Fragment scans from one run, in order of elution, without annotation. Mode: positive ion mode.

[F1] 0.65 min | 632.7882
[360.9686,1.00]|[233.0549,0.40]|[361.9722,0.12]|[192.0524,0.10]|[614.7741,0.08]|[234.0597,0.07]|[632.7866,0.07]|[487.8676,0.06]|[318.9584,0.04]|[219.0379,0.03]|[362.9694,0.02]|[188.0591,0.02]|[314.9599,0.02]|[360.9151,0.02]|[488.8752,0.02]|[342.9533,0.02]|[615.7790,0.02]|[148.0383,0.01]|[319.9501,0.01]|[300.9466,0.01]

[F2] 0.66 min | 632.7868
[360.9675,1.00]|[233.0552,0.37]|[614.7754,0.13]|[361.9719,0.12]|[487.8702,0.12]|[632.7848,0.10]|[192.0523,0.07]|[234.0574,0.05]|[318.9558,0.04]|[488.8760,0.02]|[314.9601,0.02]|[148.0400,0.02]|[187.0489,0.02]|[362.9765,0.01]|[193.0551,0.01]|[188.0504,0.01]|[615.7825,0.01]

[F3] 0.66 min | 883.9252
[270.1554,1.00]|[211.1061,0.21]|[271.1582,0.12]|[266.0692,0.03]|[644.7474,0.03]|[314.9664,0.03]|[880.8704,0.02]|[267.0676,0.02]|[716.7460,0.02]|[272.1585,0.01]|[193.1003,0.01]|[636.7581,0.01]|[268.0398,0.01]|[270.2051,0.01]|[247.0919,0.01]

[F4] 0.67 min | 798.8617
[182.0805,1.00]|[360.9680,0.84]|[233.0535,0.29]|[136.0741,0.28]|[165.0536,0.24]|[185.0912,0.20]|[614.7759,0.15]|[636.7601,0.14]|[361.9696,0.13]|[632.7817,0.12]|[186.1123,0.11]|[622.0406,0.11]|[183.0849,0.10]|[487.8745,0.08]|[119.0465,0.08]|[188.1274,0.08]|[192.0507,0.06]|[147.0432,0.06]|[318.9547,0.05]|[187.1071,0.03]|[148.0611,0.03]|[188.0609,0.03]|[148.0386,0.03]|[633.7747,0.03]|[124.0520,0.03]|[644.7707,0.03]|[137.0811,0.03]|[795.8636,0.03]

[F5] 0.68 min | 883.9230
[270.1555,1.00]|[211.1073,0.28]|[271.1592,0.11]|[266.0707,0.06]|[212.1089,0.03]|[137.0461,0.03]|[210.1220,0.02]|[637.7544,0.02]|[636.7490,0.02]|[249.0402,0.02]|[183.1098,0.02]|[145.0506,0.02]|[246.1349,0.02]|[360.9657,0.02]|[269.0588,0.02]|[267.0733,0.01]|[130.1026,0.01]|[202.1095,0.01]|[271.0956,0.01]|[880.8575,0.01]

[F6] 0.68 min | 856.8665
[243.0975,1.00]|[225.0854,0.74]|[360.9661,0.27]|[233.0530,0.24]|[197.0916,0.11]|[226.0896,0.07]|[244.0983,0.07]|[614.7783,0.07]|[361.9701,0.06]|[245.0703,0.04]|[244.1264,0.04]|[245.1507,0.04]|[487.8756,0.03]|[632.7706,0.03]|[116.0717,0.02]|[227.0936,0.02]|[182.0796,0.02]|[234.0608,0.02]|[636.7509,0.02]|[188.0576,0.02]|[244.1813,0.02]|[318.9466,0.02]|[120.0804,0.02]|[243.0360,0.02]|[325.1102,0.02]|[358.9387,0.02]|[397.9143,0.02]|[187.0424,0.02]

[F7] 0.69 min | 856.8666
[243.0971,1.00]|[225.0858,0.36]|[360.9665,0.16]|[244.0998,0.10]|[197.0911,0.08]|[233.0558,0.07]|[632.7866,0.07]|[226.0913,0.06]|[614.7766,0.05]|[245.1501,0.04]|[487.8753,0.03]|[245.0690,0.03]|[245.0961,0.02]|[361.9664,0.02]|[243.0590,0.02]|[233.1138,0.02]|[247.1278,0.01]|[318.9530,0.01]|[615.7848,0.01]|[362.9665,0.01]|[636.7659,0.01]

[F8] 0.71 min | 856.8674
[243.0971,1.00]|[225.0862,0.46]|[360.9667,0.22]|[244.1000,0.17]|[233.0553,0.12]|[226.0888,0.08]|[197.0931,0.06]|[614.7817,0.06]|[192.0502,0.04]|[361.9758,0.03]|[632.7805,0.03]|[487.8689,0.02]|[245.1087,0.02]|[245.1488,0.02]|[245.0707,0.02]|[188.0541,0.01]|[86.0621,0.01]|[636.7536,0.01]|[141.0652,0.01]

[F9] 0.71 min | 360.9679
[187.1069,1.00]|[359.1552,0.38]|[341.1407,0.16]|[270.1069,0.11]|[188.1077,0.10]|[244.1296,0.09]|[127.0517,0.09]|[187.0478,0.09]|[148.0561,0.08]|[252.1020,0.07]|[336.8846,0.07]|[145.0565,0.05]|[342.1483,0.05]|[359.0881,0.05]|[128.0350,0.05]|[323.1274,0.05]|[169.0936,0.04]|[233.0573,0.04]|[340.0781,0.04]|[156.0735,0.04]|[172.0839,0.04]|[344.8780,0.04]|[353.8743,0.04]|[225.1047,0.04]|[309.0867,0.04]|[147.0595,0.04]|[224.1005,0.04]|[234.0546,0.04]

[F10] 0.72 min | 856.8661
[243.0968,1.00]|[225.0855,0.42]|[360.9661,0.19]|[244.1002,0.12]|[233.0541,0.12]|[197.0905,0.11]|[226.0898,0.07]|[632.7886,0.04]|[614.7788,0.04]|[234.0590,0.02]|[245.1053,0.02]|[361.9679,0.02]|[487.8735,0.02]|[245.1486,0.02]|[227.0918,0.02]|[192.0498,0.01]

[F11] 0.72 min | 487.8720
[243.0964,1.00]|[235.0700,0.47]|[225.0898,0.27]|[226.0882,0.22]|[360.9625,0.18]|[189.0857,0.12]|[197.0933,0.12]|[148.0373,0.09]|[193.0585,0.08]|[233.0558,0.08]|[244.0862,0.08]|[166.8678,0.07]|[358.2050,0.07]|[185.9617,0.06]|[221.0544,0.06]|[237.0613,0.06]|[187.1083,0.06]|[439.9182,0.06]|[292.1772,0.06]|[457.8629,0.06]|[129.0997,0.05]|[188.0591,0.05]|[245.1150,0.05]|[361.9779,0.05]|[198.0955,0.05]|[269.1225,0.05]|[343.0878,0.05]|[485.1217,0.05]

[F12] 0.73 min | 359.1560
[187.1062,1.00]|[359.1544,0.50]|[341.1461,0.18]|[252.0983,0.12]|[270.1069,0.10]|[145.0592,0.10]|[127.0879,0.09]|[224.0997,0.09]|[336.8843,0.07]|[188.1115,0.05]|[253.0918,0.04]|[313.1581,0.04]|[244.1243,0.04]|[155.0830,0.04]|[215.0687,0.04]|[288.1165,0.04]|[191.9722,0.03]|[337.3853,0.03]|[147.9770,0.03]|[317.9276,0.03]|[165.0489,0.03]|[327.8828,0.03]|[115.0830,0.03]|[127.0517,0.03]|[128.0684,0.03]|[140.0708,0.03]|[84.9666,0.02]|[156.0771,0.02]

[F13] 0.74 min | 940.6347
[633.7530,1.00]|[314.9611,0.48]|[634.2482,0.28]|[328.1356,0.15]|[233.0568,0.14]|[626.7409,0.12]|[360.9699,0.11]|[644.7646,0.11]|[636.7531,0.09]|[340.9407,0.09]|[608.7340,0.08]|[634.7438,0.07]|[318.9552,0.07]|[204.0918,0.06]|[317.9478,0.06]|[361.9662,0.06]|[189.0618,0.05]|[358.9530,0.05]|[319.9641,0.05]|[329.1111,0.05]|[506.8561,0.05]|[635.7576,0.04]|[273.9588,0.04]|[326.1252,0.04]|[192.0529,0.04]|[315.9614,0.04]|[837.1818,0.04]|[508.8470,0.04]

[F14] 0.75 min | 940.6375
[633.7543,1.00]|[314.9600,0.47]|[360.9642,0.22]|[634.2473,0.22]|[626.7465,0.16]|[233.0535,0.14]|[644.7634,0.12]|[318.9571,0.10]|[187.0473,0.09]|[317.9523,0.07]|[192.0488,0.06]|[342.9539,0.06]|[480.8195,0.05]|[340.9424,0.05]|[634.7625,0.05]|[361.9694,0.05]|[326.1341,0.05]|[609.7209,0.05]|[347.9350,0.04]|[190.0677,0.04]|[614.7720,0.04]|[635.7515,0.04]|[569.8024,0.04]|[635.2469,0.04]|[349.1437,0.04]|[587.3117,0.04]|[193.0629,0.04]|[407.4229,0.04]

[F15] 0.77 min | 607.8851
[607.8808,1.00]|[294.0550,0.55]|[336.0639,0.27]|[130.0492,0.19]|[249.0311,0.17]|[502.8470,0.17]|[193.0594,0.15]|[333.9203,0.15]|[420.9514,0.12]|[565.8770,0.11]|[295.0356,0.11]|[233.0615,0.11]|[179.0237,0.10]|[220.0657,0.09]|[421.9418,0.09]|[351.9348,0.08]|[194.0646,0.08]|[360.9667,0.08]|[239.0583,0.07]|[180.0295,0.07]|[282.0691,0.07]|[462.9752,0.07]|[207.0178,0.06]|[218.0629,0.06]|[208.0269,0.06]|[320.9810,0.06]|[248.0425,0.05]|[319.9681,0.05]

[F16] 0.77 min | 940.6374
[633.7513,1.00]|[314.9595,0.35]|[360.9627,0.19]|[634.2475,0.14]|[318.9542,0.11]|[486.8731,0.11]|[189.0668,0.09]|[634.7582,0.09]|[233.0560,0.08]|[187.0494,0.08]|[608.7420,0.07]|[626.7433,0.07]|[636.7556,0.07]|[358.9461,0.06]|[188.0593,0.05]|[310.1354,0.05]|[192.0535,0.05]|[340.9485,0.05]|[315.9670,0.05]|[328.1386,0.05]|[644.7603,0.04]|[271.9432,0.04]|[234.0583,0.04]|[300.9416,0.04]|[316.9715,0.04]|[516.8410,0.04]|[273.9577,0.03]|[178.9730,0.03]

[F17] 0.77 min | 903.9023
[290.1354,1.00]|[291.1387,0.13]|[226.1171,0.11]|[272.1211,0.10]|[173.0579,0.09]|[360.9652,0.08]|[187.1062,0.07]|[191.0671,0.07]|[276.1384,0.07]|[267.1214,0.05]|[292.1378,0.05]|[127.0513,0.05]|[243.0540,0.04]|[208.0995,0.04]|[290.0910,0.04]|[288.1307,0.04]|[128.0376,0.04]|[174.0564,0.04]|[175.1112,0.04]|[287.1407,0.04]|[435.0186,0.04]|[505.9406,0.04]|[128.0572,0.04]|[234.0617,0.04]|[126.0121,0.04]|[202.0720,0.04]|[210.1138,0.04]|[225.0886,0.03]

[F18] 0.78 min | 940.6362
[633.7491,1.00]|[314.9603,0.48]|[360.9637,0.25]|[634.2504,0.23]|[233.0578,0.12]|[644.7532,0.11]|[626.7427,0.11]|[316.9767,0.09]|[234.0614,0.08]|[315.9685,0.08]|[286.9647,0.07]|[189.0574,0.06]|[441.8734,0.06]|[300.9417,0.05]|[442.8765,0.05]|[329.1487,0.05]|[634.7470,0.05]|[330.1463,0.05]|[468.8523,0.05]|[324.0940,0.04]|[192.0531,0.04]|[634.1727,0.04]|[473.8547,0.04]|[431.3889,0.04]|[484.8633,0.04]|[313.9410,0.04]|[313.9948,0.04]|[317.9374,0.04]

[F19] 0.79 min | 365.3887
[353.8841,1.00]|[166.8655,0.80]|[344.8768,0.49]|[314.9666,0.42]|[189.0680,0.16]|[289.9192,0.15]|[204.9805,0.15]|[335.8747,0.13]|[272.9574,0.12]|[315.9603,0.11]|[205.9676,0.10]|[187.0512,0.09]|[177.9643,0.08]|[328.9102,0.08]|[113.0262,0.08]|[348.6990,0.08]|[139.0544,0.08]|[188.1103,0.08]|[212.9798,0.08]|[267.8976,0.08]|[271.8980,0.07]|[359.9494,0.07]|[207.0880,0.07]|[217.9741,0.07]|[138.0577,0.06]|[234.9700,0.06]|[76.0355,0.06]|[115.0735,0.06]

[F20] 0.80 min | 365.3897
[166.8654,1.00]|[353.8814,0.75]|[344.8758,0.37]|[188.0560,0.12]|[226.9773,0.10]|[204.9841,0.09]|[314.9641,0.09]|[340.9418,0.09]|[323.8817,0.08]|[187.0463,0.07]|[185.9673,0.07]|[362.8862,0.07]|[214.9785,0.07]|[272.9536,0.06]|[276.9370,0.06]|[207.9602,0.06]|[213.9206,0.06]|[253.8951,0.06]|[230.0038,0.05]|[245.9460,0.05]|[362.9078,0.05]|[177.0023,0.05]|[318.0663,0.05]|[345.0901,0.05]|[353.8173,0.05]|[213.9816,0.05]|[216.8878,0.05]|[194.8729,0.05]

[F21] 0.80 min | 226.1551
[226.1522,1.00]|[209.1258,0.94]|[125.0722,0.39]|[210.1361,0.16]|[83.8929,0.10]|[197.0320,0.08]|[143.9593,0.08]|[83.0488,0.07]|[210.0449,0.07]|[145.0964,0.05]|[185.8720,0.05]|[212.9052,0.04]

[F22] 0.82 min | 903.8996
[290.1328,1.00]|[118.0854,0.15]|[291.1390,0.12]|[175.1067,0.12]|[145.0588,0.09]|[272.1214,0.09]|[633.7556,0.08]|[244.1246,0.06]|[292.1466,0.06]|[360.9668,0.06]|[157.0941,0.05]|[226.1198,0.04]|[173.0536,0.04]|[227.0616,0.04]|[594.4988,0.04]|[284.1178,0.04]|[293.1035,0.04]|[254.1003,0.04]|[404.9043,0.04]|[146.0484,0.03]|[293.1383,0.03]|[273.1264,0.03]|[597.4749,0.03]|[672.7220,0.03]|[210.1122,0.03]|[375.0479,0.03]|[617.7246,0.03]|[174.0549,0.03]

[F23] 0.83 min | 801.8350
[188.0650,1.00]|[360.9624,0.20]|[189.0684,0.20]|[799.8381,0.18]|[144.0389,0.18]|[123.0541,0.12]|[189.1215,0.12]|[126.0274,0.09]|[636.7498,0.09]|[622.0465,0.07]|[632.7769,0.06]|[361.9715,0.06]|[375.2186,0.05]|[174.0523,0.04]|[492.4473,0.04]|[171.0834,0.04]|[233.0562,0.04]|[659.8444,0.04]|[136.0727,0.04]|[187.0568,0.04]|[188.1278,0.04]|[338.9537,0.04]|[342.9576,0.04]|[673.8338,0.04]|[187.1433,0.03]|[234.0632,0.03]|[599.7651,0.03]|[614.7662,0.03]

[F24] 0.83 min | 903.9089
[290.1337,1.00]|[118.0847,0.15]|[175.1044,0.13]|[173.0544,0.10]|[291.1323,0.09]|[360.9742,0.09]|[145.0573,0.08]|[129.1019,0.07]|[636.7658,0.06]|[274.0875,0.05]|[226.1216,0.05]|[276.1461,0.05]|[281.7445,0.05]|[290.0905,0.04]|[292.1329,0.04]|[245.1098,0.04]|[176.1113,0.04]|[272.1272,0.04]|[826.3179,0.04]|[289.1133,0.03]|[860.6817,0.03]|[226.0969,0.03]|[129.0532,0.03]|[188.1132,0.03]|[244.1291,0.03]|[157.0945,0.03]|[187.0840,0.03]|[192.0521,0.03]

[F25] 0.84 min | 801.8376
[188.0648,1.00]|[799.8513,0.24]|[636.7559,0.15]|[123.0558,0.13]|[128.0506,0.11]|[189.0620,0.10]|[144.0414,0.09]|[360.9671,0.08]|[314.9562,0.08]|[361.9683,0.07]|[188.1205,0.07]|[186.0753,0.06]|[644.7641,0.06]|[189.1207,0.06]|[495.5081,0.06]|[192.0547,0.06]|[446.9424,0.05]|[126.0322,0.05]|[382.0220,0.05]|[176.0464,0.04]|[227.0065,0.04]|[186.1133,0.04]|[375.2235,0.04]|[498.8349,0.04]|[637.7644,0.04]|[124.9940,0.04]|[499.8271,0.04]|[648.7283,0.04]

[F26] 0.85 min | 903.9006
[290.1335,1.00]|[173.0571,0.17]|[272.1278,0.17]|[291.1357,0.16]|[226.1194,0.11]|[636.7518,0.09]|[118.0862,0.06]|[386.9796,0.06]|[187.1075,0.06]|[188.0890,0.05]|[293.1205,0.05]|[360.9644,0.05]|[99.0549,0.05]|[286.1400,0.05]|[292.0049,0.05]|[158.0945,0.04]|[598.4386,0.04]|[155.0417,0.04]|[189.0751,0.04]|[493.0388,0.04]|[290.0657,0.04]|[292.1022,0.04]|[293.0666,0.04]|[129.0991,0.04]|[171.1153,0.03]|[175.1072,0.03]|[233.0408,0.03]|[294.1537,0.03]

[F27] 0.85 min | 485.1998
[189.0859,1.00]|[235.0696,0.46]|[169.0591,0.18]|[360.9666,0.11]|[269.1308,0.09]|[297.1203,0.09]|[233.0560,0.09]|[86.0593,0.08]|[260.1313,0.06]|[298.1168,0.05]|[485.2019,0.05]|[193.0567,0.05]|[234.9953,0.05]|[354.0391,0.05]|[127.0843,0.04]|[411.1636,0.04]|[415.3822,0.04]|[114.8632,0.04]|[180.0385,0.04]|[155.1739,0.04]|[190.0803,0.04]|[229.0468,0.04]|[281.1622,0.03]|[237.8916,0.03]|[259.0771,0.03]|[244.1290,0.03]|[194.0392,0.03]|[226.0817,0.03]

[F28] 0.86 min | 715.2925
[314.9616,1.00]|[360.9677,0.87]|[644.7495,0.65]|[233.0589,0.36]|[559.7990,0.36]|[587.7983,0.34]|[715.2894,0.29]|[361.9775,0.24]|[315.9769,0.22]|[541.8006,0.20]|[558.8785,0.20]|[694.7184,0.18]|[189.0638,0.18]|[192.0469,0.17]|[232.9967,0.16]|[608.7401,0.16]|[318.9501,0.16]|[166.8631,0.14]|[420.8887,0.14]|[302.0907,0.13]|[514.8373,0.12]|[562.8145,0.12]|[300.9905,0.12]|[626.7422,0.12]|[188.0570,0.11]|[273.9355,0.11]|[149.0399,0.10]|[385.8427,0.10]

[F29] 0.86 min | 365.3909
[166.8672,1.00]|[353.8783,0.80]|[344.8797,0.54]|[187.0492,0.27]|[314.9579,0.23]|[188.0576,0.22]|[189.0627,0.18]|[272.9526,0.16]|[340.9719,0.13]|[147.9758,0.12]|[358.9450,0.11]|[311.9031,0.10]|[280.9264,0.09]|[195.9755,0.09]|[216.0475,0.09]|[356.3921,0.09]|[332.8774,0.08]|[205.9728,0.08]|[315.9627,0.08]|[321.2128,0.08]|[99.0057,0.07]|[190.0620,0.07]|[295.1293,0.07]|[97.0053,0.07]|[161.0634,0.07]|[194.8743,0.07]|[147.0325,0.06]|[162.0403,0.06]

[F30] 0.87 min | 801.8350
[188.0661,1.00]|[360.9636,0.14]|[799.8381,0.11]|[189.0698,0.09]|[123.0547,0.07]|[636.7533,0.07]|[189.1191,0.04]|[590.7259,0.02]|[188.1178,0.02]|[194.1217,0.02]|[499.9435,0.02]|[362.9728,0.02]|[560.8230,0.02]|[175.0966,0.02]|[186.0819,0.02]|[346.8601,0.02]|[508.3816,0.02]|[192.0624,0.02]|[191.0806,0.02]|[495.0038,0.02]|[126.0280,0.02]|[631.8580,0.02]|[632.7961,0.02]|[667.7715,0.02]|[798.7014,0.02]|[315.9640,0.02]|[491.9857,0.02]|[614.7747,0.02]

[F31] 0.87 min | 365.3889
[166.8660,1.00]|[353.8824,0.81]|[314.9586,0.34]|[344.8767,0.30]|[358.9589,0.18]|[272.9506,0.16]|[340.9398,0.14]|[184.8762,0.13]|[146.0473,0.13]|[300.9234,0.08]|[330.9199,0.08]|[187.0519,0.07]|[188.0641,0.07]|[227.0350,0.07]|[350.1816,0.07]|[269.9297,0.07]|[173.0744,0.07]|[255.9284,0.07]|[185.0058,0.06]|[159.0530,0.06]|[195.9706,0.06]|[356.3811,0.06]|[176.0034,0.06]|[217.9509,0.06]|[271.9417,0.06]|[337.8869,0.06]|[220.0156,0.05]|[289.9167,0.05]

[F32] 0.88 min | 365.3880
[353.8804,1.00]|[166.8653,0.40]|[344.8738,0.34]|[358.9555,0.05]|[314.9614,0.05]|[187.0492,0.05]|[354.3832,0.05]|[272.9530,0.04]|[312.9153,0.04]|[335.8698,0.04]|[183.9890,0.03]|[189.0656,0.03]|[188.0584,0.03]|[362.8916,0.03]|[225.9724,0.03]|[352.3867,0.03]|[167.0125,0.03]|[216.9624,0.03]|[302.1175,0.03]|[317.9458,0.03]|[348.9470,0.03]|[226.9765,0.03]|[354.0075,0.03]|[196.1362,0.02]|[289.9161,0.02]|[173.9626,0.02]|[314.8354,0.02]|[326.8621,0.02]

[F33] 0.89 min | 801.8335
[188.0665,1.00]|[123.0532,0.11]|[126.0295,0.10]|[189.1232,0.09]|[360.9649,0.09]|[191.0699,0.07]|[189.0663,0.06]|[193.1177,0.05]|[634.7661,0.05]|[340.9439,0.04]|[798.9899,0.04]|[187.8634,0.04]|[190.0991,0.03]|[385.1065,0.03]|[430.1665,0.03]|[626.7601,0.03]|[151.9848,0.03]|[473.8468,0.03]|[229.1187,0.03]|[279.0277,0.03]|[432.9021,0.03]|[764.7445,0.03]|[637.2885,0.03]|[187.8976,0.02]|[599.2877,0.02]|[647.7516,0.02]|[799.8190,0.02]

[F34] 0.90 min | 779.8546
[166.0860,1.00]|[120.0797,0.58]|[360.9692,0.15]|[167.0859,0.11]|[777.8529,0.11]|[233.0569,0.10]|[558.8880,0.08]|[686.8018,0.07]|[313.9287,0.06]|[121.0825,0.06]|[541.8724,0.06]|[614.7729,0.06]|[133.0514,0.06]|[422.8093,0.06]|[531.9052,0.06]|[779.8617,0.05]|[119.9982,0.05]|[295.0852,0.05]|[285.9643,0.04]|[404.9929,0.04]|[518.8503,0.04]|[441.8115,0.04]|[234.0557,0.04]|[259.0710,0.04]|[91.0548,0.03]|[329.2262,0.03]|[395.8458,0.03]|[760.8623,0.03]

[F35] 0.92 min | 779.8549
[166.0857,1.00]|[120.0803,0.38]|[360.9677,0.10]|[167.0909,0.07]|[121.0821,0.03]|[558.8789,0.03]|[331.9433,0.03]|[362.9707,0.03]|[413.9688,0.02]|[540.8740,0.02]|[318.9532,0.02]|[405.0052,0.02]|[777.8707,0.02]|[379.4074,0.02]|[233.0507,0.02]|[430.9689,0.02]|[164.0558,0.01]|[423.7981,0.01]|[245.9396,0.01]|[686.8267,0.01]|[103.0502,0.01]|[759.8940,0.01]|[131.0438,0.01]|[326.9694,0.01]|[636.7603,0.01]|[166.0494,0.01]|[361.9838,0.01]|[633.7361,0.01]

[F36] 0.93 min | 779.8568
[166.0853,1.00]|[120.0797,0.42]|[167.0893,0.12]|[360.9650,0.10]|[233.0576,0.04]|[121.0820,0.04]|[149.0617,0.03]|[614.7679,0.02]|[168.0959,0.02]|[166.0530,0.02]|[636.7510,0.01]|[632.7980,0.01]|[131.0482,0.01]|[188.0589,0.01]

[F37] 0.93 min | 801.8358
[188.0651,1.00]|[123.0543,0.17]|[189.0699,0.16]|[636.7654,0.10]|[126.0288,0.07]|[360.9715,0.06]|[190.0715,0.06]|[86.1040,0.04]|[233.0570,0.04]|[361.9624,0.04]|[375.2124,0.03]|[314.9394,0.03]|[313.9628,0.03]|[205.1345,0.03]|[144.0406,0.03]|[193.0736,0.03]|[252.9972,0.03]|[154.0857,0.02]|[715.2756,0.02]|[756.6838,0.02]|[172.1311,0.02]|[520.9877,0.02]|[637.7538,0.02]|[632.7797,0.02]

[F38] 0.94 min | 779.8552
[166.0855,1.00]|[120.0796,0.52]|[167.0887,0.12]|[360.9683,0.08]|[121.0820,0.05]|[149.0600,0.03]|[779.8632,0.03]|[233.0550,0.03]|[614.7853,0.01]|[131.0487,0.01]|[361.9673,0.01]

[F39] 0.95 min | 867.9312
[254.1595,1.00]|[255.1632,0.16]|[259.0494,0.15]|[195.1112,0.13]|[256.1693,0.08]|[360.9673,0.08]|[196.1150,0.05]|[233.0570,0.04]|[632.7836,0.04]|[253.7314,0.04]|[167.1163,0.04]|[126.0110,0.03]|[168.1145,0.03]|[194.1396,0.03]|[199.1069,0.03]|[326.1014,0.02]|[125.0706,0.02]|[237.1315,0.02]|[614.7481,0.02]|[142.1241,0.02]|[254.0747,0.02]|[310.9413,0.02]|[131.0907,0.02]|[215.0413,0.02]|[503.2672,0.02]|[257.0532,0.02]|[361.9713,0.02]|[194.1039,0.01]

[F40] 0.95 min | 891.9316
[278.1592,1.00]|[260.1485,0.53]|[279.1599,0.14]|[277.7516,0.12]|[184.0913,0.11]|[242.1399,0.11]|[224.1267,0.07]|[166.0814,0.07]|[360.9734,0.07]|[215.9892,0.07]|[259.0522,0.06]|[614.7849,0.06]|[132.1028,0.06]|[558.2416,0.05]|[174.1145,0.05]|[275.1239,0.05]|[494.7872,0.05]|[279.0996,0.05]|[126.0883,0.04]|[551.1797,0.04]|[746.7725,0.04]|[587.9388,0.04]|[171.1088,0.03]

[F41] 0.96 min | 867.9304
[254.1603,1.00]|[195.1121,0.16]|[255.1633,0.11]|[259.0513,0.08]|[636.7548,0.04]|[213.1398,0.04]|[360.9674,0.04]|[257.0446,0.04]|[196.1174,0.04]|[256.1628,0.04]|[237.1333,0.03]|[245.1456,0.03]|[254.1244,0.03]|[507.1851,0.03]|[194.1251,0.03]|[415.9780,0.03]|[126.0137,0.02]|[290.9659,0.02]|[167.1146,0.02]|[262.9570,0.02]|[448.1877,0.02]|[315.9661,0.02]|[471.0210,0.02]|[487.8792,0.02]|[663.6393,0.02]|[817.7817,0.02]|[195.0766,0.02]|[166.0830,0.01]

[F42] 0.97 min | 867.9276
[254.1614,1.00]|[255.1660,0.21]|[195.1129,0.11]|[259.0459,0.08]|[126.0069,0.05]|[636.7554,0.05]|[245.1470,0.03]|[610.7723,0.03]|[314.9504,0.03]|[196.1156,0.03]|[261.0489,0.03]|[315.9570,0.02]|[516.8077,0.02]|[120.0802,0.02]|[233.0554,0.02]|[257.0673,0.02]|[295.0624,0.02]|[681.8228,0.02]|[864.7734,0.02]|[256.1683,0.02]|[360.9593,0.02]|[562.4398,0.02]|[228.0151,0.02]|[166.1370,0.02]|[263.9797,0.02]|[319.9615,0.02]|[632.8039,0.02]|[516.8385,0.02]

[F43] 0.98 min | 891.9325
[260.1468,1.00]|[278.1588,0.81]|[279.1617,0.11]|[280.1168,0.10]|[224.1281,0.10]|[261.1457,0.10]|[184.0395,0.08]|[145.0728,0.08]|[242.1372,0.07]|[802.7910,0.07]|[459.3830,0.06]|[278.1177,0.06]|[229.1485,0.06]|[126.0881,0.06]|[156.0695,0.06]|[614.7792,0.06]|[277.1496,0.05]|[196.1293,0.05]|[204.0837,0.05]|[234.0598,0.05]|[260.0989,0.05]|[275.1325,0.05]|[275.1680,0.04]|[175.0291,0.04]

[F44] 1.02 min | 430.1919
[430.1932,1.00]|[187.1070,0.56]|[127.0861,0.13]|[159.0770,0.11]|[395.1573,0.11]|[412.1721,0.11]|[187.0654,0.11]|[244.1298,0.11]|[244.0946,0.10]|[314.9676,0.09]|[185.0841,0.07]|[227.1287,0.06]|[351.1685,0.06]|[413.1781,0.06]|[188.0746,0.05]|[344.8760,0.05]|[96.0821,0.05]|[198.8636,0.05]|[264.1296,0.05]|[217.0932,0.05]|[353.8876,0.05]|[388.8358,0.05]|[428.1711,0.05]|[201.9154,0.04]|[166.0868,0.04]|[223.0986,0.04]|[226.1206,0.04]|[245.1305,0.04]

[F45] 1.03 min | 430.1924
[430.1916,1.00]|[187.1096,0.55]|[244.1257,0.38]|[159.0738,0.27]|[127.0862,0.21]|[188.1079,0.12]|[191.9941,0.11]|[155.0778,0.10]|[245.1332,0.08]|[412.1775,0.08]|[189.1195,0.07]|[211.9733,0.07]|[284.1236,0.07]|[386.8956,0.06]|[226.1150,0.06]|[213.0827,0.06]|[187.0656,0.06]|[288.0171,0.06]|[412.0983,0.06]|[251.0909,0.05]|[330.1402,0.05]|[396.7223,0.05]|[133.1003,0.05]|[182.0434,0.05]|[243.0376,0.05]|[340.1668,0.05]|[166.0541,0.05]|[340.1377,0.05]

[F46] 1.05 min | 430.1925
[430.1933,1.00]|[187.1075,0.43]|[244.1279,0.34]|[155.0804,0.21]|[127.0865,0.15]|[188.1064,0.12]|[412.2005,0.10]|[160.0811,0.08]|[187.0683,0.07]|[159.0752,0.06]|[257.0384,0.05]|[314.9644,0.05]|[189.0761,0.05]|[291.0616,0.04]|[189.1081,0.04]|[196.9974,0.04]|[334.1586,0.04]|[166.0871,0.04]|[177.1562,0.04]|[229.1252,0.04]|[417.4139,0.04]|[141.0663,0.04]|[167.0901,0.04]|[371.1228,0.04]|[239.0455,0.04]|[385.0804,0.04]|[387.1242,0.03]|[156.0862,0.03]

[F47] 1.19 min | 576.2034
[576.2057,1.00]|[319.9428,0.31]|[446.8448,0.14]|[212.9573,0.12]|[321.9373,0.10]|[404.8363,0.10]|[336.9108,0.09]|[394.1131,0.09]|[519.1824,0.09]|[528.2208,0.09]|[530.7714,0.09]|[295.9541,0.08]|[290.1075,0.07]|[488.6990,0.07]|[502.1497,0.07]|[511.5330,0.07]|[291.0741,0.07]|[358.8390,0.07]|[320.9415,0.06]|[422.7915,0.06]|[436.0961,0.06]|[473.1375,0.06]|[171.0717,0.05]|[221.9368,0.05]|[503.0256,0.05]

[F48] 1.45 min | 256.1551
[196.1143,1.00]|[195.1092,0.77]|[254.1633,0.65]|[167.1168,0.24]|[125.0687,0.14]|[197.1123,0.11]|[244.9630,0.09]|[183.0396,0.09]|[196.1426,0.08]|[78.9115,0.07]|[154.0734,0.07]|[158.1137,0.07]|[194.1288,0.07]|[239.1471,0.07]|[210.0379,0.07]|[210.9830,0.07]|[167.0981,0.06]|[165.0600,0.05]|[238.1212,0.05]|[115.0051,0.05]|[214.1551,0.04]

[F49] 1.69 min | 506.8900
[235.0704,1.00]|[193.0604,0.23]|[268.9874,0.11]|[236.0743,0.11]|[379.2840,0.10]|[463.5396,0.09]|[290.0240,0.08]|[286.1454,0.08]|[461.1536,0.08]|[487.7596,0.08]|[472.1461,0.08]|[365.8925,0.07]|[424.2888,0.07]|[194.0498,0.07]|[341.0026,0.07]|[366.0915,0.07]|[491.1800,0.07]|[237.0674,0.06]|[267.0569,0.06]|[495.0823,0.06]|[292.8568,0.06]|[293.0577,0.06]|[489.1009,0.06]|[234.9489,0.05]|[244.0912,0.05]|[405.9870,0.05]|[478.0032,0.05]|[503.9685,0.05]

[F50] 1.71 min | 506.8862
[235.0682,1.00]|[236.0813,0.20]|[295.0745,0.11]|[193.0695,0.09]|[254.8616,0.08]|[335.8211,0.08]|[376.9592,0.08]|[187.0246,0.06]|[362.9590,0.06]|[383.8594,0.06]|[287.9214,0.06]|[290.9158,0.06]|[237.9201,0.06]|[297.0431,0.06]|[167.0401,0.05]|[267.0039,0.05]|[311.9077,0.05]|[194.0620,0.05]|[478.9796,0.05]|[482.5067,0.05]

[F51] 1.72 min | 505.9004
[235.0715,1.00]|[236.0714,0.29]|[193.0630,0.16]|[194.0655,0.14]|[337.9131,0.13]|[488.8846,0.12]|[361.9745,0.11]|[277.9539,0.10]|[303.0953,0.09]|[156.0548,0.08]|[449.2060,0.08]|[227.0926,0.08]|[356.1060,0.08]|[397.9720,0.08]|[274.0883,0.07]|[384.1430,0.07]|[467.8564,0.07]|[408.9510,0.07]|[146.0432,0.06]|[334.1479,0.06]|[251.0653,0.06]|[378.9806,0.06]|[407.9778,0.06]|[419.1140,0.05]

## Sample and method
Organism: Homo sapiens
Mass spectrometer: maXis impact HD
This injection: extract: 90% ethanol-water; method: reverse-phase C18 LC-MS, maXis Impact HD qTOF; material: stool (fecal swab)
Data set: American Gut Phase 1 - Metabolomics
